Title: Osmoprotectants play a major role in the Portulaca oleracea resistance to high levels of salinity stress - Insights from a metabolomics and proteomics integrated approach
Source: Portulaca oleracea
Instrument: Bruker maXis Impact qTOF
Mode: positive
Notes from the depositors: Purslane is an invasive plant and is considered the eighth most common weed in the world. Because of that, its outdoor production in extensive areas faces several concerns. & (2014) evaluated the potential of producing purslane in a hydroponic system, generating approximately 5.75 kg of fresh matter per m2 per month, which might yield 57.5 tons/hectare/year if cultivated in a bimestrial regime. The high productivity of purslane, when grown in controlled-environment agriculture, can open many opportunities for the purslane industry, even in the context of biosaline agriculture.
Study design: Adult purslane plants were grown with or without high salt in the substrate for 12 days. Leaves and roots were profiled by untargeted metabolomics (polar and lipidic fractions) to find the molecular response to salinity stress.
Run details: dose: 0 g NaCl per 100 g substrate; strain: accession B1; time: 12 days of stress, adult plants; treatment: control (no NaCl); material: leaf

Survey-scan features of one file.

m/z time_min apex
1012.729 12.79 9.6e2
681.496 12.79 9.6e2
720.192 12.80 1.2e3
424.898 12.81 1.1e3
424.365 12.81 8.6e2
713.567 12.81 8.2e2
739.540 12.82 1.1e3
998.806 12.83 1.1e3
360.326 12.83 9.8e2
874.971 12.83 9.0e2
406.331 12.83 7.8e2
693.497 12.84 9.0e2
699.605 12.84 7.8e2
308.195 12.84 1.2e3
359.317 12.84 8.4e2
720.529 12.84 8.2e2
495.834 12.84 7.8e2
304.897 12.85 1.1e3
930.853 12.85 8.9e2
778.235 12.86 9.9e2
662.150 12.86 8.5e2
1014.781 12.87 9.4e2
505.856 12.87 8.9e2
855.290 12.89 8.6e2
836.277 12.89 8.3e2
955.186 12.90 8.6e2
1013.229 12.92 9.2e2
758.553 12.92 8.1e2
495.832 12.94 9.0e2
840.713 12.94 8.7e2
367.115 12.94 8.4e2
838.602 12.94 7.6e2
489.807 12.95 1.5e3
430.914 12.96 1.0e3
983.707 12.96 8.9e2
1012.727 12.96 8.3e2
617.570 12.96 8.0e2
951.777 12.97 8.4e2
571.387 12.97 7.8e2
836.277 12.98 1.1e3
955.187 12.98 1.1e3
797.581 12.99 1.2e3
299.259 12.99 9.4e2
875.306 12.99 7.7e2
384.372 12.99 9.0e2
930.850 13.00 1.2e3
752.643 13.00 1.1e3
512.415 13.00 7.8e2
777.899 13.01 9.7e2
378.901 13.01 9.3e2
749.624 13.02 1.4e3
681.639 13.03 1.1e3
751.637 13.04 1.7e3
300.897 13.04 1.3e3
896.644 13.04 1.2e3
722.518 13.04 9.2e2
985.764 13.06 1.2e3
681.163 13.06 9.2e2
361.029 13.06 8.2e2
1071.271 13.06 7.7e2
327.079 13.06 7.6e2
549.408 13.07 1.3e3
982.816 13.07 9.6e2
616.569 13.08 1.3e3
438.380 13.08 9.3e2
507.516 13.08 8.2e2
359.318 13.08 8.1e2
758.552 13.08 8.0e2
998.804 13.08 8.0e2
1100.291 13.09 8.4e2
324.153 13.09 1.1e3
897.144 13.09 9.2e2
344.229 13.09 8.7e2
867.623 13.09 8.0e2
368.427 13.10 8.6e2
839.102 13.10 8.1e2
680.636 13.11 1.3e3
855.623 13.11 1.0e3
954.687 13.11 9.5e2
926.166 13.13 1.1e3
509.850 13.13 9.1e2
1129.313 13.13 7.8e2
868.124 13.13 7.7e2
550.631 13.14 7.8e2
983.703 13.14 7.8e2
430.912 13.15 1.0e3
297.243 13.15 9.8e2
810.083 13.16 1.2e3
388.256 13.16 1.0e3
1059.816 13.16 8.3e2
875.308 13.16 8.2e2
1013.228 13.17 8.2e2
986.768 13.18 1.1e3
984.710 13.18 9.0e2
838.601 13.19 9.2e2
1002.742 13.19 8.4e2
495.833 13.19 7.7e2
1013.776 13.19 1.1e3
482.407 13.20 1.2e3
433.332 13.20 8.7e2
